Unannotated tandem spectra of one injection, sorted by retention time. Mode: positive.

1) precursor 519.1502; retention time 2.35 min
tall [over 50%]: 519.1446
medium [10 to 50%]: 501.1397
short [up to 10%]: 433.1667; 474.7544

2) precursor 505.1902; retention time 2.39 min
tall [over 50%]: 177.0546
medium [10 to 50%]: 178.0556; 321.0967; 339.1053; 339.1508; 343.1347; 440.9845; 497.1115
short [up to 10%]: 145.0308

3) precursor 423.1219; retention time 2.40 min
tall [over 50%]: 423.1167
medium [10 to 50%]: 355.0948
short [up to 10%]: 380.0676

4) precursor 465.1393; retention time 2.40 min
tall [over 50%]: 465.1351
medium [10 to 50%]: 147.1139; 169.1211; 315.8984; 436.4209
short [up to 10%]: 259.1090; 348.0425; 356.8051

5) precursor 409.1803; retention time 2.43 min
tall [over 50%]: 409.1825
medium [10 to 50%]: 194.1657; 208.0740; 227.0471; 261.0390; 311.1112

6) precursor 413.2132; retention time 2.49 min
tall [over 50%]: 413.2186
medium [10 to 50%]: 410.4795
short [up to 10%]: 287.0499

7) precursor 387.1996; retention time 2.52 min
tall [over 50%]: 99.0456; 107.0839; 183.1368; 207.1364; 225.1539
medium [10 to 50%]: 95.0827; 137.0983; 145.0477; 147.1140; 149.1003; 159.0810; 161.1311; 171.0840; 281.1164; 288.0718; 333.1554; 363.1004; 369.2058

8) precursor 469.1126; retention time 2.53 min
tall [over 50%]: 469.1162
medium [10 to 50%]: 172.0553; 263.0377; 454.1190
short [up to 10%]: 230.1855; 349.1675; 361.0917

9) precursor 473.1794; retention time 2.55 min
tall [over 50%]: 473.1728
medium [10 to 50%]: 123.0792; 207.1383; 263.0889
short [up to 10%]: 163.0341; 186.0527; 249.0610; 443.1662

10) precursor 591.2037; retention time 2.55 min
tall [over 50%]: 429.1434; 591.2114
medium [10 to 50%]: 185.0399; 232.0650; 298.0802; 351.1087; 365.1103; 371.1521; 561.1863

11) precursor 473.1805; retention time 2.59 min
tall [over 50%]: 473.1797
medium [10 to 50%]: 189.1267
short [up to 10%]: 249.0641

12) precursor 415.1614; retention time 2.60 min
tall [over 50%]: 163.0388
medium [10 to 50%]: 127.1102; 178.0571; 213.9795; 235.1703; 253.1784; 325.0877
short [up to 10%]: 221.2138

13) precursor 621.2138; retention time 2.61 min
tall [over 50%]: 218.0555; 381.1093
medium [10 to 50%]: 185.9469; 218.0291; 312.9442; 393.1184; 399.4741; 604.2346

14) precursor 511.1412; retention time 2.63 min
tall [over 50%]: 511.1357
medium [10 to 50%]: 359.0993
short [up to 10%]: 219.0106; 403.0861; 467.1398; 467.2086

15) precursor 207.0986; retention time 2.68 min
tall [over 50%]: 207.0971
medium [10 to 50%]: 137.0609
short [up to 10%]: 93.0312; 133.1053; 149.0904; 189.1404; 197.9821

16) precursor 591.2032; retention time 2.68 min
tall [over 50%]: 591.1989
medium [10 to 50%]: 227.0741; 261.1836; 321.0674; 365.1180
short [up to 10%]: 384.9120

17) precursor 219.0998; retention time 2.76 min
tall [over 50%]: 219.0993
medium [10 to 50%]: 105.0159; 116.0650; 147.0801; 157.0589; 160.0479; 173.0788; 175.0748; 189.0883; 199.0746; 201.0918
short [up to 10%]: 173.0553

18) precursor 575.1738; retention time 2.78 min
tall [over 50%]: 541.1179

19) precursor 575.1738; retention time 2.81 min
tall [over 50%]: 575.1696
medium [10 to 50%]: 232.0742; 339.1069; 384.0117
short [up to 10%]: 413.1505; 531.2770; 557.1533; 565.2867

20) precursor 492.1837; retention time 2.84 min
tall [over 50%]: 492.1855
short [up to 10%]: 145.0500; 175.1460; 182.0721; 191.1445; 379.0996

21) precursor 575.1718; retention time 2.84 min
tall [over 50%]: 575.1760
medium [10 to 50%]: 217.9648; 345.7804; 557.1912
short [up to 10%]: 335.2596

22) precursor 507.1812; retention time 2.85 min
tall [over 50%]: 507.1820
medium [10 to 50%]: 161.0529
short [up to 10%]: 285.1102; 489.1920; 498.6778; 500.6686

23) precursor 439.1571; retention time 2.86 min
tall [over 50%]: 439.1576
medium [10 to 50%]: 353.1573; 395.1792; 407.0436
short [up to 10%]: 227.0533; 363.0700; 398.3866

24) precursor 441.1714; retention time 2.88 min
tall [over 50%]: 441.1765
medium [10 to 50%]: 153.1274; 171.1046; 289.0758; 397.1770
short [up to 10%]: 193.7837; 253.0488

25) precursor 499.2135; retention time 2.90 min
tall [over 50%]: 499.2189
medium [10 to 50%]: 289.0501; 455.2169
short [up to 10%]: 169.9807; 318.9980; 373.0394

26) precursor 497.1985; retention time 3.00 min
tall [over 50%]: 289.0507; 497.1989
medium [10 to 50%]: 453.2018
short [up to 10%]: 145.0451; 231.1301; 266.7842; 299.2552; 411.1968; 427.4839; 446.7964; 491.3041

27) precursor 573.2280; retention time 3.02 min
tall [over 50%]: 573.2213
medium [10 to 50%]: 487.2234

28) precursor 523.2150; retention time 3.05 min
tall [over 50%]: 163.0390
medium [10 to 50%]: 163.0608; 164.0448
short [up to 10%]: 135.0412; 145.0307; 189.0557; 226.0597; 233.0594; 251.0762; 256.0747; 269.0751; 283.0575; 284.0803; 297.0687; 343.0868; 523.2155

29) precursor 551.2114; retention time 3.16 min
tall [over 50%]: 163.0374
medium [10 to 50%]: 325.0888; 371.1438
short [up to 10%]: 145.0233; 227.1275; 307.0773; 310.1016; 345.2066

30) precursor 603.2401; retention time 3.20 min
tall [over 50%]: 603.2358
medium [10 to 50%]: 379.1103; 448.1346; 585.2875
short [up to 10%]: 587.0972

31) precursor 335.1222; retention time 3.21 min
tall [over 50%]: 335.1227
medium [10 to 50%]: 150.0555; 228.1040; 289.1198; 299.1031; 317.1169
short [up to 10%]: 109.1027; 140.0701; 185.0668; 200.1078; 206.1169; 212.0701; 216.1016; 218.1104; 226.0952; 232.1738; 253.0927; 318.1065

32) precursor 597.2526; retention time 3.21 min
tall [over 50%]: 331.1787; 349.2047
medium [10 to 50%]: 165.0505; 177.0530; 193.0894; 349.2409; 385.2157; 413.1579; 517.1888

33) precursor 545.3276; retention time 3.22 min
tall [over 50%]: 545.3315
medium [10 to 50%]: 177.0609; 203.0488; 365.2608; 377.0578; 391.1418
short [up to 10%]: 167.0975; 371.2015

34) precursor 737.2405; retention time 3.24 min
tall [over 50%]: 737.2455
medium [10 to 50%]: 363.1115
short [up to 10%]: 379.1187

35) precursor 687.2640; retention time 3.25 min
tall [over 50%]: 163.0418
medium [10 to 50%]: 181.0540; 243.0769; 327.1517; 471.1921; 475.1489
short [up to 10%]: 164.0639

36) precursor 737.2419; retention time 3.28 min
tall [over 50%]: 737.2421
medium [10 to 50%]: 527.1750; 689.2200
short [up to 10%]: 202.8568; 263.0603; 527.1431; 531.3736; 541.1702

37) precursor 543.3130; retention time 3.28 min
tall [over 50%]: 543.3152
medium [10 to 50%]: 203.0529; 363.2578; 371.1963
short [up to 10%]: 195.0978; 228.2591; 365.2666; 371.1296

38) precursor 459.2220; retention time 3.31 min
tall [over 50%]: 211.1721
medium [10 to 50%]: 123.0846; 151.1461; 164.0995; 195.1725; 289.1826; 342.1373; 351.2057
short [up to 10%]: 165.1657

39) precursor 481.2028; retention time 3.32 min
tall [over 50%]: 481.2052
medium [10 to 50%]: 163.0468; 245.0582; 437.2393; 438.2167; 464.1798
short [up to 10%]: 147.0391; 289.0508; 395.1984; 421.1572

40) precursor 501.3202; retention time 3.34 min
tall [over 50%]: 501.3261
medium [10 to 50%]: 83.0465; 133.1029; 147.1161; 159.1259; 189.1635; 199.1108; 217.1270; 243.1820; 277.1468; 281.1524; 309.2903; 356.4068; 387.2514; 409.2799; 419.3148; 465.3055; 483.3256

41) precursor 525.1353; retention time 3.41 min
tall [over 50%]: 525.1294
medium [10 to 50%]: 181.0112; 192.0771; 315.0485; 370.1609; 495.2072; 507.2238
short [up to 10%]: 507.3268

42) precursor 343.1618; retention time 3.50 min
tall [over 50%]: 196.0945; 343.1652
medium [10 to 50%]: 139.1096; 160.0828; 188.0674; 195.0975; 200.9808
short [up to 10%]: 325.2485

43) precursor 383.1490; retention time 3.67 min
tall [over 50%]: 137.0597; 199.0706; 291.1091; 323.1288
medium [10 to 50%]: 191.0925; 200.9418; 205.0601; 219.0818; 248.0789; 260.0833; 273.0820; 276.0830; 280.0677; 291.0490; 295.0921; 324.0601; 333.0722; 372.1227

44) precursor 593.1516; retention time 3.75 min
tall [over 50%]: 345.0925; 593.1531
medium [10 to 50%]: 240.0762; 312.0660; 330.0705
short [up to 10%]: 145.0454; 184.0907; 212.0824; 293.1283; 297.1446; 309.2317; 315.0510; 345.0160; 387.1234; 549.1683

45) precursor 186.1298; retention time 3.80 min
tall [over 50%]: 163.1160; 181.1231; 186.1292
medium [10 to 50%]: 89.0444; 121.0762; 135.0876; 145.1040; 181.0970

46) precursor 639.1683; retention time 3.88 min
tall [over 50%]: 315.0876
medium [10 to 50%]: 254.0485; 282.0510; 300.0633; 639.1755
short [up to 10%]: 244.2990; 300.1632

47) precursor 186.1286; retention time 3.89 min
tall [over 50%]: 145.1026; 163.1120
medium [10 to 50%]: 89.0423; 113.9690; 117.9636; 125.0808; 127.0920; 128.0913; 162.9095; 181.0001
short [up to 10%]: 181.1231

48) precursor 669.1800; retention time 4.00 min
tall [over 50%]: 331.0814
medium [10 to 50%]: 270.0440; 298.0492; 669.1819
short [up to 10%]: 271.0516; 316.0678; 447.1467

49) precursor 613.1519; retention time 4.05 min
tall [over 50%]: 331.0782
medium [10 to 50%]: 270.0641; 298.0471; 316.0662
short [up to 10%]: 242.0551; 498.2423

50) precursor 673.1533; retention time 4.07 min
tall [over 50%]: 163.0384
medium [10 to 50%]: 145.0296; 255.0577; 285.0830; 447.1048; 491.8993
short [up to 10%]: 137.0166; 203.0378; 265.0434; 287.9197; 291.0586; 296.0587; 319.0615; 327.0976; 339.0811; 429.1092; 493.0905; 655.1173

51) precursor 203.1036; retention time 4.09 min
tall [over 50%]: 203.1028
medium [10 to 50%]: 114.0966; 147.1211; 179.9722
short [up to 10%]: 186.0907

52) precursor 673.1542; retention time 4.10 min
tall [over 50%]: 163.0384
medium [10 to 50%]: 123.0417; 145.0235; 259.1153; 401.0969
short [up to 10%]: 163.8041; 249.0641; 250.0533; 258.0508; 268.0715; 283.0591; 285.0896; 296.0620; 319.0507; 429.1048; 458.6667; 466.1263

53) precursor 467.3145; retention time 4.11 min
tall [over 50%]: 467.3214
medium [10 to 50%]: 147.1138; 149.1365; 185.1426; 241.1959; 247.1309; 423.3262; 449.3143
short [up to 10%]: 69.9251; 159.1109; 197.1354; 203.1765; 230.1217; 237.1683; 269.1891; 275.1878; 422.3124; 431.1870

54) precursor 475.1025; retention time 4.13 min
tall [over 50%]: 163.0399
medium [10 to 50%]: 117.0329; 165.0890; 166.0739; 173.0264; 237.0551; 239.0611; 267.0570; 268.0735; 269.0815; 295.0631; 330.0813; 401.0928; 429.1090; 439.0785
short [up to 10%]: 147.0439; 189.1622; 393.0750

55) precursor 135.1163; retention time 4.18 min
tall [over 50%]: 135.1183
medium [10 to 50%]: 91.0534; 93.0680; 107.0876; 133.0594
short [up to 10%]: 124.1423

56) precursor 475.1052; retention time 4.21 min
tall [over 50%]: 163.0365
medium [10 to 50%]: 123.0418; 173.0240; 268.0745; 313.0789; 347.0597; 429.0929
short [up to 10%]: 151.0387; 295.0609; 401.0892

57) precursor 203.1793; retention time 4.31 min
tall [over 50%]: 203.1772
medium [10 to 50%]: 95.0864; 107.0856; 119.0849; 123.1299; 133.1030; 147.1114; 167.0771

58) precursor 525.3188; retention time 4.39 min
tall [over 50%]: 525.3202
medium [10 to 50%]: 126.4568

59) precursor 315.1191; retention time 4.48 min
tall [over 50%]: 315.1162
medium [10 to 50%]: 300.0604
short [up to 10%]: 80.0769; 133.0707; 168.0051; 176.9444; 226.0652; 229.0460; 254.0517; 257.0390; 271.0642; 272.0648; 282.0495; 283.0821; 297.1640; 299.0587; 301.0590; 301.1836

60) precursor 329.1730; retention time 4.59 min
tall [over 50%]: 215.1071; 259.0962; 273.1839; 283.1726; 301.1725
medium [10 to 50%]: 86.0016; 141.0693; 161.0701; 165.0632; 171.0783; 182.0688; 203.0714; 217.1138; 223.1208; 226.0622; 253.1179; 267.1758; 285.1889

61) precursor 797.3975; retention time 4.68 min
tall [over 50%]: 370.1763; 410.1951
medium [10 to 50%]: 326.1890
short [up to 10%]: 324.1701; 329.4097; 388.1752; 411.1966; 411.2289; 451.2165

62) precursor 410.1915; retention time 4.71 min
tall [over 50%]: 370.1755; 410.1939
medium [10 to 50%]: 201.1664; 326.1849; 370.2153
short [up to 10%]: 133.0775; 221.0153; 357.8227; 369.1549; 371.0327; 372.9344; 405.8079; 406.4810

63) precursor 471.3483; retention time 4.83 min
tall [over 50%]: 147.1192; 201.1666; 205.1579; 407.3333
medium [10 to 50%]: 132.8376; 145.0992; 149.1337; 173.1396; 187.1505; 202.1698; 203.1731; 213.1233; 213.1611; 219.1791; 267.2141; 410.3562; 425.3324; 453.3270

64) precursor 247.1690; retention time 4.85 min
tall [over 50%]: 124.0883
short [up to 10%]: 124.5529

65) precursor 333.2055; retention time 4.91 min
tall [over 50%]: 181.0865; 333.2024
medium [10 to 50%]: 111.0969; 161.0576; 189.1265; 195.0946; 207.0856; 285.1801; 299.1724; 303.1883; 319.6829; 322.1722
short [up to 10%]: 269.8091; 270.2599; 315.1458

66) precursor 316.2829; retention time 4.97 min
tall [over 50%]: 316.2819
medium [10 to 50%]: 95.0841; 154.1198; 298.2780
short [up to 10%]: 182.9064; 182.9709; 183.1161; 254.9964; 268.2627; 275.1572

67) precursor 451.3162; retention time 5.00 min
tall [over 50%]: 163.0363; 171.1172; 191.1712; 219.1690
medium [10 to 50%]: 119.0890; 181.1016; 187.1412; 271.2277; 310.1328; 349.2441; 364.9689; 405.2953; 405.3473; 433.3105

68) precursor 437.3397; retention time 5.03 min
tall [over 50%]: 191.1858; 201.1625; 247.1691
medium [10 to 50%]: 163.1533; 207.1743; 229.2027; 245.1483; 297.1574; 419.2333
short [up to 10%]: 299.2034

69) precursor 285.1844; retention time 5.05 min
tall [over 50%]: 285.1837
medium [10 to 50%]: 131.0558; 167.0821; 191.1138; 215.1034; 227.0648
short [up to 10%]: 242.0641

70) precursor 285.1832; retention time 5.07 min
tall [over 50%]: 285.1806
medium [10 to 50%]: 95.0825; 190.0848; 199.1053; 205.1166; 215.1210; 229.1186; 267.1837; 270.0521
short [up to 10%]: 182.0638; 184.1432; 227.1069; 230.1399

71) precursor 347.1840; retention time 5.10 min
tall [over 50%]: 181.0850; 259.1306; 273.1799; 319.1939
medium [10 to 50%]: 159.0795; 165.1325; 169.1030; 183.1115; 213.1342; 227.1789; 245.1896; 245.7590; 251.1266; 285.1925; 301.1463; 301.1842; 303.1851; 329.1699

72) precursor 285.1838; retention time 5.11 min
tall [over 50%]: 285.1817
medium [10 to 50%]: 187.0715; 199.1166; 201.0879; 215.1064; 230.1279
short [up to 10%]: 176.8311; 242.1262

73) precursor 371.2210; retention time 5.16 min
tall [over 50%]: 283.2023; 371.2194
medium [10 to 50%]: 161.1262; 173.1001; 175.1079; 195.1202; 215.1536; 227.1524; 231.0521; 237.1597; 241.1533; 268.2643; 343.2311

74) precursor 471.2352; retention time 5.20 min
tall [over 50%]: 435.3322; 453.3407; 471.2325
medium [10 to 50%]: 109.1030; 153.0907; 159.1162; 167.0838; 170.1415; 173.1314; 187.1479; 201.1587; 207.1663; 233.1994; 235.1675; 247.1732; 314.8538; 343.2714; 407.3246

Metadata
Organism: Rosmarinus officinalis
MS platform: Maxis II qTOF
Study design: 3D molecular cartography of a rosemary plant, mapping metabolite distribution across plant zones and organs (leaf, stem, flower). Samples were taken from numbered zones of one plant, with solvent blanks included.
Run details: method: Maxis II qTOF; setting: plant zone 6; material: leaf
Title: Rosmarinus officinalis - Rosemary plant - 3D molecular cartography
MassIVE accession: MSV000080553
